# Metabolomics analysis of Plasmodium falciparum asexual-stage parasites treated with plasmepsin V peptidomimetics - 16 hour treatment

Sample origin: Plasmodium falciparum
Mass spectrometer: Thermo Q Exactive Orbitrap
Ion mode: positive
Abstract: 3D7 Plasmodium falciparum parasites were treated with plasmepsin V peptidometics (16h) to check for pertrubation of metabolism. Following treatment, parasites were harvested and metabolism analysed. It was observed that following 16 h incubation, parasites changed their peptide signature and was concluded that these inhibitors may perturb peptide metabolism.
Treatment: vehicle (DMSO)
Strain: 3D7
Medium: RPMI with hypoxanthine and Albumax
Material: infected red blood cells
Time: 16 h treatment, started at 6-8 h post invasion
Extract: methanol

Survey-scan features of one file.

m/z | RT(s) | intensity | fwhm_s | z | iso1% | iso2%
759.030 | 245 | 7.0e5 | 12 | - | - | -
694.135 | 245 | 5.3e5 | 7 | - | - | -
648.317 | 245 | 5.1e5 | 12 | - | - | -
681.426 | 245 | 4.9e5 | 19 | - | - | -
608.388 | 245 | 4.8e5 | 10 | - | - | -
818.760 | 245 | 4.8e5 | 6 | - | - | -
691.096 | 245 | 4.6e5 | 5 | - | - | -
654.411 | 246 | 1.3e6 | 7 | - | - | -
658.514 | 246 | 1.3e6 | 18 | 2 | 43 | -
628.397 | 246 | 1.1e6 | 6 | - | - | -
649.609 | 246 | 1.1e6 | 11 | - | - | -
685.131 | 246 | 1.1e6 | 14 | - | - | -
662.918 | 246 | 1.0e6 | 15 | 2 | 46 | -
695.436 | 246 | 1.0e6 | 13 | - | - | -
645.406 | 246 | 9.9e5 | 14 | 1 | 53 | -
665.974 | 246 | 9.6e5 | 19 | - | - | -
685.326 | 246 | 8.3e5 | 9 | - | - | -
671.201 | 246 | 7.6e5 | 7 | - | - | -
658.314 | 246 | 7.5e5 | 16 | - | - | -
661.196 | 246 | 7.5e5 | 15 | - | - | -
650.008 | 246 | 7.4e5 | 12 | - | - | -
694.034 | 246 | 7.2e5 | 10 | - | - | -
720.229 | 246 | 6.9e5 | 20 | - | - | -
631.898 | 246 | 6.8e5 | 8 | - | - | -
670.756 | 246 | 6.7e5 | 14 | 3 | 95 | -
724.786 | 246 | 6.5e5 | 18 | - | - | -
759.254 | 246 | 6.1e5 | 6 | - | - | -
725.455 | 246 | 5.9e5 | 11 | - | - | -
734.460 | 246 | 5.9e5 | 20 | - | - | -
763.479 | 246 | 5.8e5 | 11 | - | - | -
660.505 | 246 | 5.2e5 | 7 | - | - | -
640.403 | 246 | 5.1e5 | 25 | - | - | -
744.242 | 246 | 5.1e5 | 25 | 3 | 166 | -
729.679 | 246 | 5.1e5 | 14 | - | - | -
652.591 | 246 | 5.0e5 | 10 | - | - | -
705.109 | 246 | 5.0e5 | 19 | 3 | 122 | -
807.753 | 246 | 4.9e5 | 9 | - | - | -
652.229 | 246 | 4.9e5 | 7 | - | - | -
813.005 | 246 | 4.9e5 | 13 | - | - | -
654.112 | 247 | 1.6e6 | 6 | - | - | -
645.307 | 247 | 1.5e6 | 9 | - | - | -
636.400 | 247 | 1.5e6 | 17 | 2 | 55 | -
667.519 | 247 | 1.4e6 | 8 | - | - | -
645.507 | 247 | 1.3e6 | 5 | 1 | 50 | -
667.420 | 247 | 1.3e6 | 18 | 1 | 34 | -
739.575 | 247 | 1.3e6 | 6 | - | - | -
680.872 | 247 | 8.7e5 | 10 | - | - | -
649.809 | 247 | 8.2e5 | 11 | - | - | -
672.024 | 247 | 7.6e5 | 7 | - | - | -
689.556 | 247 | 7.2e5 | 31 | - | - | -
730.584 | 247 | 7.0e5 | 19 | - | - | -
824.137 | 247 | 6.3e5 | 10 | - | - | -
710.111 | 247 | 6.0e5 | 10 | - | - | -
648.410 | 247 | 5.9e5 | 15 | - | - | -
729.791 | 247 | 5.7e5 | 15 | - | - | -
641.625 | 247 | 5.3e5 | 6 | - | - | -
796.617 | 247 | 5.3e5 | 12 | - | - | -
835.143 | 247 | 5.3e5 | 18 | - | - | -
641.740 | 247 | 4.9e5 | 14 | - | - | -
675.541 | 248 | 1.3e6 | 27 | 1 | 47 | -
684.929 | 248 | 1.0e6 | 9 | 2 | 99 | -
685.765 | 248 | 9.3e5 | 7 | - | - | -
702.640 | 248 | 9.3e5 | 15 | - | - | -
663.019 | 248 | 9.1e5 | 18 | - | - | -
662.818 | 248 | 8.9e5 | 13 | - | - | -
675.642 | 248 | 8.5e5 | 7 | - | - | -
744.355 | 248 | 7.7e5 | 7 | - | - | -
671.622 | 248 | 7.5e5 | 24 | - | - | -
656.316 | 248 | 6.6e5 | 7 | - | - | -
689.433 | 248 | 6.5e5 | 18 | - | - | -
676.090 | 248 | 6.1e5 | 7 | 3 | 197 | -
791.118 | 248 | 5.9e5 | 11 | - | - | -
685.229 | 248 | 5.7e5 | 14 | - | - | -
744.549 | 248 | 5.6e5 | 4 | - | - | -
785.490 | 248 | 5.3e5 | 17 | - | - | -
739.352 | 248 | 5.1e5 | 19 | - | - | -
644.315 | 248 | 5.0e5 | 27 | - | - | -
840.520 | 248 | 4.8e5 | 13 | - | - | -
672.326 | 248 | 4.6e5 | 18 | - | - | -
703.573 | 249 | 7.1e6 | 36 | - | - | -
701.557 | 249 | 1.1e6 | 28 | - | - | -
700.216 | 249 | 1.1e6 | 5 | - | - | -
654.212 | 249 | 9.7e5 | 21 | - | - | -
636.601 | 249 | 8.4e5 | 12 | - | - | -
676.127 | 249 | 8.3e5 | 16 | - | - | -
658.816 | 249 | 7.4e5 | 14 | - | - | -
690.768 | 249 | 7.4e5 | 19 | - | - | -
672.423 | 249 | 7.1e5 | 13 | - | - | -
706.942 | 249 | 6.9e5 | 12 | - | - | -
649.909 | 249 | 6.7e5 | 18 | - | - | -
649.508 | 249 | 6.4e5 | 14 | - | - | -
627.596 | 249 | 6.2e5 | 18 | - | - | -
714.781 | 249 | 6.1e5 | 9 | - | - | -
632.583 | 249 | 6.1e5 | 15 | - | - | -
666.307 | 249 | 5.8e5 | 14 | - | - | -
689.633 | 249 | 5.6e5 | 12 | - | - | -
767.538 | 249 | 4.8e5 | 12 | - | - | -
684.428 | 249 | 4.7e5 | 10 | - | - | -
714.072 | 249 | 4.7e5 | 6 | - | - | -
685.538 | 250 | 1.2e6 | 11 | 3 | 63 | -
663.118 | 250 | 1.0e6 | 18 | - | - | -
705.584 | 250 | 1.0e6 | 33 | - | - | -
670.978 | 250 | 9.2e5 | 13 | - | - | -
632.493 | 250 | 8.5e5 | 18 | - | - | -
690.656 | 250 | 8.4e5 | 10 | - | - | -
680.928 | 250 | 7.3e5 | 12 | - | - | -
675.869 | 250 | 6.9e5 | 15 | - | - | -
618.992 | 250 | 5.8e5 | 13 | - | - | -
660.326 | 250 | 5.3e5 | 7 | - | - | -
636.219 | 250 | 5.1e5 | 10 | - | - | -
702.742 | 250 | 4.8e5 | 6 | - | - | -
656.414 | 251 | 1.2e6 | 21 | - | - | -
774.733 | 251 | 5.3e5 | 21 | - | - | -
704.995 | 251 | 4.8e5 | 10 | - | - | -
658.913 | 251 | 4.8e5 | 7 | - | - | -
676.325 | 252 | 1.1e6 | 15 | - | - | -
658.615 | 252 | 1.0e6 | 15 | - | - | -
676.226 | 252 | 8.0e5 | 7 | - | - | -
693.835 | 252 | 6.2e5 | 18 | - | - | -
628.306 | 252 | 5.5e5 | 8 | - | - | -
338.341 | 253 | 2.3e6 | 59 | 1 | 28 | -
667.320 | 253 | 1.1e6 | 21 | - | - | -
671.921 | 253 | 8.0e5 | 17 | - | - | -
663.217 | 253 | 5.4e5 | 9 | - | - | -
680.627 | 253 | 7.5e5 | 10 | - | - | -
648.498 | 253 | 6.3e5 | 12 | - | - | -
644.406 | 253 | 5.0e5 | 6 | - | - | -
704.576 | 254 | 2.9e6 | 36 | - | - | -
729.586 | 254 | 4.8e5 | 11 | - | - | -
620.391 | 255 | 8.3e5 | 6 | - | - | -
636.305 | 255 | 7.6e5 | 21 | - | - | -
430.378 | 255 | 5.3e5 | 14 | - | - | -
693.935 | 256 | 8.9e5 | 21 | - | - | -
552.402 | 256 | 8.0e5 | 19 | - | - | -
676.125 | 256 | 6.4e5 | 6 | - | - | -
729.456 | 256 | 5.3e5 | 12 | - | - | -
661.417 | 256 | 5.0e5 | 8 | - | - | -
224.185 | 257 | 8.8e6 | 12 | 1 | 10 | -
651.633 | 257 | 6.2e5 | 3 | 2 | 59 | -
207.159 | 258 | 1.5e7 | 13 | 1 | 12 | 2
428.372 | 258 | 7.7e6 | 20 | 1 | 30 | -
229.141 | 258 | 2.0e6 | 14 | 1 | 12 | -
448.341 | 258 | 6.1e5 | 18 | - | - | -
640.808 | 258 | 5.8e5 | 5 | - | - | -
726.556 | 258 | 5.2e5 | 42 | - | - | -
151.096 | 259 | 7.1e5 | 13 | - | - | -
768.544 | 259 | 5.8e5 | 38 | - | - | -
450.357 | 260 | 5.6e5 | 17 | 1 | 40 | -
426.357 | 261 | 9.7e6 | 18 | 1 | 30 | -
424.341 | 262 | 2.1e6 | 16 | 1 | 28 | -
725.556 | 262 | 1.1e6 | 38 | - | - | -
835.665 | 262 | 8.3e5 | 29 | - | - | -
644.405 | 262 | 5.4e5 | 7 | - | - | -
524.370 | 263 | 6.8e6 | 18 | 1 | 28 | 6
546.352 | 263 | 1.5e6 | 18 | 1 | 33 | -
414.357 | 263 | 1.1e6 | 18 | 1 | 27 | -
520.339 | 263 | 9.1e5 | 16 | 1 | 36 | -
544.337 | 263 | 8.0e5 | 18 | 1 | 35 | -
400.341 | 264 | 1.0e7 | 17 | 1 | 26 | 5
522.355 | 264 | 2.8e6 | 17 | 1 | 24 | -
480.344 | 264 | 6.8e5 | 18 | 1 | 39 | -
398.325 | 264 | 5.4e5 | 17 | 1 | 37 | -
254.102 | 264 | 4.8e5 | 9 | - | - | -
510.355 | 265 | 6.3e5 | 15 | - | - | -
496.339 | 265 | 6.2e6 | 16 | 1 | 30 | -
518.321 | 266 | 1.7e6 | 16 | 1 | 39 | -
466.328 | 266 | 7.3e5 | 15 | - | - | -
372.310 | 269 | 5.6e5 | 15 | - | - | -
276.727 | 276 | 5.4e5 | 6 | 2 | 43 | -
340.259 | 277 | 3.1e7 | 6 | 2 | 43 | -
679.509 | 277 | 8.9e6 | 6 | 1 | 44 | 9
351.250 | 277 | 6.7e6 | 6 | 2 | 33 | -
701.492 | 277 | 3.2e6 | 5 | 1 | 38 | 9
344.227 | 277 | 1.6e6 | 5 | 1 | 20 | -
696.536 | 277 | 1.3e6 | 6 | 1 | 44 | -
272.112 | 277 | 8.1e5 | 5 | - | - | -
256.117 | 277 | 8.0e5 | 5 | - | - | -
362.241 | 277 | 7.2e5 | 6 | 2 | 35 | -
413.287 | 277 | 5.9e5 | 5 | 2 | 39 | -
453.343 | 278 | 4.4e7 | 5 | 1 | 26 | 4
475.324 | 278 | 1.2e7 | 5 | 1 | 27 | 4
470.369 | 278 | 8.7e6 | 5 | 1 | 28 | 5
300.201 | 278 | 5.4e6 | 4 | 1 | 12 | -
239.148 | 278 | 4.6e6 | 4 | 1 | 12 | 2
256.175 | 278 | 3.6e6 | 4 | 1 | 13 | -
373.232 | 278 | 3.3e6 | 5 | 1 | 24 | -
361.138 | 278 | 2.6e6 | 3 | 1 | 22 | -
217.106 | 278 | 1.5e6 | 6 | - | - | -
283.175 | 278 | 1.4e6 | 3 | - | - | -
172.133 | 278 | 1.4e6 | 12 | 1 | 7 | -
258.096 | 278 | 1.3e6 | 5 | 1 | 8 | -
257.099 | 278 | 1.2e6 | 5 | - | - | -
393.165 | 278 | 1.2e6 | 4 | - | - | -
252.144 | 278 | 1.1e6 | 3 | - | - | -
305.156 | 278 | 1.0e6 | 4 | - | - | -
235.117 | 278 | 8.2e5 | 6 | - | - | -
599.401 | 278 | 8.0e5 | 3 | - | - | -
244.118 | 278 | 7.3e5 | 4 | - | - | -
232.118 | 278 | 5.5e5 | 4 | - | - | -
372.248 | 278 | 5.2e5 | 3 | - | - | -
261.130 | 278 | 1.9e6 | 4 | 1 | 14 | -
462.348 | 278 | 9.7e5 | 6 | 2 | 51 | -
234.077 | 278 | 9.5e5 | 42 | - | - | -
198.076 | 278 | 6.4e5 | 8 | 1 | 8 | -
476.250 | 278 | 5.5e5 | 4 | 1 | 31 | -
227.175 | 279 | 1.7e7 | 13 | 1 | 13 | 1
249.157 | 279 | 8.1e5 | 10 | - | - | -
195.122 | 280 | 1.6e6 | 24 | 1 | 8 | -
128.953 | 284 | 9.6e6 | 167 | 1 | 1 | -
380.900 | 284 | 9.4e5 | 158 | - | - | -
349.264 | 285 | 1.4e6 | 15 | 2 | 49 | -
380.874 | 286 | 8.5e5 | 120 | - | - | -
446.845 | 287 | 6.4e5 | 156 | - | - | -
234.917 | 291 | 3.2e6 | 159 | - | - | -
274.910 | 291 | 1.9e6 | 151 | - | - | -
548.865 | 291 | 5.4e5 | 173 | 1 | 11 | -
168.946 | 292 | 3.5e6 | 162 | 1 | 2 | 1
526.883 | 292 | 9.7e5 | 170 | - | - | -
464.882 | 292 | 5.3e5 | 163 | - | - | -
610.864 | 294 | 4.8e5 | 172 | - | - | -
340.881 | 295 | 1.4e6 | 130 | 1 | 5 | -
632.846 | 296 | 5.0e5 | 174 | - | - | -
358.918 | 298 | 5.2e5 | 153 | - | - | -
252.928 | 300 | 6.5e5 | 151 | - | - | -
296.917 | 307 | 1.4e6 | 153 | - | - | -
402.881 | 308 | 5.7e5 | 168 | - | - | -
212.095 | 310 | 4.5e6 | 63 | 1 | 8 | 5
151.096 | 310 | 6.2e5 | 80 | - | - | -
369.351 | 310 | 5.2e5 | 7 | 1 | 28 | -
318.899 | 311 | 1.4e6 | 153 | - | - | -
149.023 | 450 | 6.8e5 | 9 | - | - | -
400.341 | 451 | 5.1e5 | 10 | - | - | -
524.370 | 452 | 5.7e5 | 8 | 1 | 26 | -
496.339 | 453 | 8.0e5 | 5 | - | - | -
581.289 | 453 | 6.6e5 | 5 | - | - | -
453.343 | 454 | 2.7e8 | 5 | 1 | 27 | 5
475.324 | 454 | 9.7e7 | 5 | 1 | 27 | 4
470.369 | 454 | 6.8e7 | 5 | 1 | 29 | 4
497.307 | 454 | 1.3e6 | 4 | 1 | 30 | -
723.472 | 454 | 1.2e6 | 5 | 1 | 31 | -
113.334 | 454 | 1.0e6 | 5 | - | - | -
515.317 | 454 | 6.4e5 | 5 | - | - | -
271.139 | 454 | 6.2e5 | 4 | - | - | -
209.164 | 454 | 5.9e5 | 5 | - | - | -
289.149 | 454 | 5.0e5 | 4 | - | - | -
679.509 | 455 | 1.0e8 | 5 | 1 | 41 | 10
701.491 | 455 | 8.3e7 | 4 | 1 | 41 | 9
227.175 | 455 | 7.7e7 | 5 | 1 | 12 | 1
696.536 | 455 | 1.6e7 | 5 | 1 | 39 | 10
249.157 | 455 | 5.7e6 | 5 | 1 | 19 | -
453.844 | 455 | 2.6e6 | 6 | - | - | -
247.166 | 455 | 1.6e6 | 4 | - | - | -
151.096 | 455 | 1.3e6 | 4 | - | - | -
785.473 | 455 | 1.1e6 | 5 | 1 | 49 | -
355.063 | 455 | 7.8e5 | 4 | - | - | -
173.078 | 455 | 7.2e5 | 6 | - | - | -
168.123 | 455 | 5.7e5 | 3 | - | - | -
100.112 | 455 | 5.7e5 | 5 | - | - | -
351.249 | 456 | 2.6e7 | 5 | 2 | 39 | -
362.240 | 456 | 3.0e6 | 5 | 2 | 46 | -
174.149 | 456 | 2.5e6 | 4 | - | - | -
257.099 | 456 | 2.4e6 | 4 | - | - | -
464.334 | 456 | 1.9e6 | 4 | 2 | 46 | -
276.727 | 456 | 1.2e6 | 6 | 2 | 22 | -
332.330 | 456 | 8.8e5 | 6 | 1 | 25 | -
412.796 | 456 | 7.8e5 | 3 | - | - | -
476.251 | 456 | 7.5e5 | 5 | - | - | -
530.281 | 456 | 6.4e5 | 4 | - | - | -
356.253 | 456 | 5.5e5 | 3 | - | - | -
124.087 | 456 | 5.1e5 | 7 | - | - | -
174.055 | 456 | 5.0e5 | 5 | - | - | -
340.259 | 457 | 9.7e7 | 5 | 2 | 39 | -
123.055 | 457 | 3.6e6 | 4 | - | - | -
298.096 | 457 | 2.0e6 | 4 | - | - | -
246.170 | 457 | 1.4e6 | 5 | - | - | -
252.144 | 457 | 1.0e6 | 4 | - | - | -
175.086 | 457 | 7.9e5 | 5 | - | - | -
331.253 | 457 | 7.4e5 | 5 | - | - | -
615.177 | 457 | 6.7e5 | 4 | - | - | -
235.117 | 457 | 6.3e5 | 3 | - | - | -
198.076 | 457 | 5.9e5 | 4 | - | - | -
230.102 | 457 | 5.8e5 | 3 | - | - | -
130.086 | 457 | 5.5e5 | 4 | - | - | -
234.077 | 458 | 1.3e6 | 8 | - | - | -
274.910 | 467 | 1.5e6 | 113 | - | - | -
170.081 | 469 | 8.7e6 | 10 | 1 | 9 | 1
296.917 | 472 | 1.1e6 | 115 | - | - | -
526.883 | 473 | 7.1e5 | 108 | - | - | -
168.065 | 476 | 5.9e5 | 12 | 1 | 8 | -
234.917 | 478 | 2.6e6 | 115 | - | - | -
318.899 | 478 | 1.1e6 | 108 | - | - | -
380.900 | 484 | 6.9e5 | 109 | - | - | -
252.928 | 485 | 4.7e5 | 111 | - | - | -
232.154 | 489 | 1.2e6 | 12 | 1 | 12 | -
188.070 | 493 | 9.9e5 | 15 | - | - | -
263.138 | 493 | 5.3e5 | 20 | - | - | -
446.845 | 494 | 5.2e5 | 112 | - | - | -
247.143 | 496 | 1.4e7 | 14 | 1 | 15 | -
220.118 | 513 | 1.3e6 | 15 | 1 | 11 | -
345.086 | 544 | 5.2e5 | 15 | 1 | 27 | -
218.138 | 545 | 8.3e6 | 14 | 1 | 11 | 1
136.061 | 545 | 5.8e5 | 14 | - | - | -
130.159 | 550 | 1.2e6 | 43 | 1 | 10 | -
241.154 | 554 | 5.2e6 | 17 | 1 | 12 | 1
229.154 | 561 | 3.3e6 | 15 | 1 | 12 | 1
417.197 | 581 | 6.8e5 | 16 | - | - | -
166.086 | 583 | 8.2e6 | 16 | 1 | 10 | -
120.080 | 583 | 1.2e6 | 16 | 1 | 9 | -
302.124 | 588 | 1.8e6 | 11 | 1 | 15 | -
276.100 | 588 | 1.4e6 | 14 | 1 | 10 | -
224.128 | 588 | 6.3e5 | 17 | - | - | -
262.164 | 590 | 2.0e6 | 20 | 1 | 14 | -
154.072 | 590 | 8.4e5 | 11 | - | - | -
137.045 | 591 | 1.6e8 | 14 | 1 | 6 | -
273.084 | 591 | 4.8e6 | 11 | 1 | 14 | -
138.043 | 591 | 2.6e6 | 13 | 1 | 6 | -
182.103 | 591 | 1.7e6 | 14 | 1 | 10 | -
295.065 | 592 | 1.3e7 | 12 | 1 | 11 | 1
137.063 | 593 | 1.2e6 | 7 | - | - | -
181.009 | 593 | 1.2e6 | 14 | - | - | -
137.024 | 593 | 8.5e5 | 4 | - | - | -
137.031 | 593 | 7.0e5 | 9 | - | - | -
159.027 | 594 | 1.7e7 | 21 | 1 | 6 | -
202.991 | 594 | 6.4e5 | 14 | - | - | -
119.035 | 595 | 8.9e5 | 16 | - | - | -
137.056 | 596 | 1.2e6 | 16 | - | - | -
397.125 | 597 | 2.4e6 | 16 | 1 | 17 | -
375.144 | 597 | 1.7e6 | 14 | 1 | 18 | -
383.137 | 597 | 8.3e5 | 18 | 1 | 27 | -
239.057 | 606 | 6.0e5 | 5 | - | - | -
144.102 | 610 | 5.4e6 | 15 | 1 | 7 | -
234.077 | 613 | 2.4e6 | 21 | - | - | -
130.050 | 614 | 3.5e6 | 16 | 1 | 6 | -
214.090 | 614 | 7.1e5 | 35 | - | - | -
132.102 | 617 | 1.5e7 | 14 | 1 | 7 | -
86.096 | 617 | 1.3e6 | 14 | - | - | -
239.145 | 617 | 1.2e6 | 6 | - | - | -
239.057 | 617 | 1.2e6 | 5 | - | - | -
440.250 | 617 | 6.9e5 | 20 | - | - | -
154.084 | 618 | 7.6e5 | 11 | - | - | -
204.123 | 619 | 5.6e7 | 15 | 1 | 10 | -
323.061 | 619 | 1.5e6 | 41 | - | - | -
272.106 | 619 | 6.6e5 | 15 | - | - | -
389.033 | 619 | 5.2e5 | 33 | - | - | -
239.064 | 621 | 1.8e6 | 5 | - | - | -
284.073 | 621 | 6.0e5 | 28 | - | - | -
370.200 | 622 | 1.7e7 | 12 | 1 | 15 | 4
261.087 | 623 | 5.1e7 | 40 | 1 | 9 | 4
206.127 | 623 | 5.9e5 | 15 | - | - | -
627.131 | 623 | 5.0e5 | 11 | - | - | -
543.150 | 624 | 2.2e6 | 15 | 1 | 23 | -
522.170 | 624 | 1.0e6 | 18 | - | - | -
803.229 | 625 | 2.1e6 | 8 | - | - | -
239.145 | 626 | 3.2e6 | 6 | - | - | -
1063.309 | 626 | 1.1e6 | 7 | 1 | 43 | -
88.075 | 626 | 5.8e5 | 7 | - | - | -
283.069 | 626 | 5.8e6 | 36 | - | - | -
792.238 | 626 | 5.2e5 | 7 | - | - | -
781.246 | 627 | 3.6e6 | 16 | - | - | -
629.225 | 627 | 1.6e6 | 16 | - | - | -
640.216 | 627 | 1.2e6 | 5 | - | - | -
804.231 | 627 | 7.3e5 | 5 | 1 | 38 | -
152.037 | 628 | 8.2e5 | 11 | - | - | -
759.265 | 629 | 5.0e6 | 14 | - | - | -
737.785 | 629 | 2.9e6 | 14 | - | - | -
740.284 | 629 | 1.5e6 | 16 | - | - | -
856.331 | 629 | 1.0e6 | 10 | 2 | 52 | -
770.255 | 629 | 7.5e5 | 8 | - | - | -
523.165 | 629 | 4.7e5 | 19 | - | - | -
748.273 | 630 | 1.5e6 | 13 | 2 | 59 | -
510.177 | 630 | 1.0e6 | 17 | - | - | -
88.075 | 630 | 7.2e5 | 5 | - | - | -
640.717 | 630 | 7.1e5 | 7 | - | - | -
726.292 | 630 | 5.3e5 | 11 | - | - | -
285.166 | 630 | 4.7e5 | 5 | - | - | -
239.105 | 631 | 6.1e8 | 24 | 1 | 9 | 4
477.204 | 631 | 1.9e8 | 16 | 1 | 21 | 10
499.186 | 631 | 4.8e7 | 19 | 1 | 21 | 11
737.283 | 631 | 3.4e7 | 15 | 1 | 36 | 17
715.301 | 631 | 9.1e6 | 13 | 1 | 32 | 21
975.381 | 631 | 8.8e6 | 12 | 1 | 39 | 30
521.168 | 631 | 4.5e6 | 20 | - | - | -
997.363 | 631 | 1.2e6 | 9 | - | - | -
629.726 | 631 | 9.5e5 | 10 | 2 | 69 | -
607.746 | 631 | 7.8e5 | 10 | 2 | 83 | -
186.112 | 631 | 7.5e5 | 15 | - | - | -
889.305 | 631 | 6.8e5 | 7 | - | - | -
618.234 | 632 | 3.6e6 | 16 | 2 | 64 | -
760.266 | 632 | 1.7e6 | 13 | 1 | 58 | -
99.092 | 632 | 1.6e6 | 22 | - | - | -
1041.326 | 632 | 8.8e5 | 8 | - | - | -
953.400 | 632 | 8.5e5 | 7 | - | - | -
771.256 | 632 | 7.1e5 | 7 | - | - | -
741.282 | 632 | 6.4e5 | 7 | - | - | -
119.300 | 632 | 5.4e5 | 14 | - | - | -
738.784 | 633 | 1.2e6 | 14 | - | - | -
1019.341 | 633 | 8.2e5 | 9 | - | - | -
782.249 | 634 | 1.2e6 | 16 | 1 | 55 | -
481.202 | 634 | 9.5e5 | 14 | - | - | -
867.323 | 634 | 5.5e5 | 12 | - | - | -
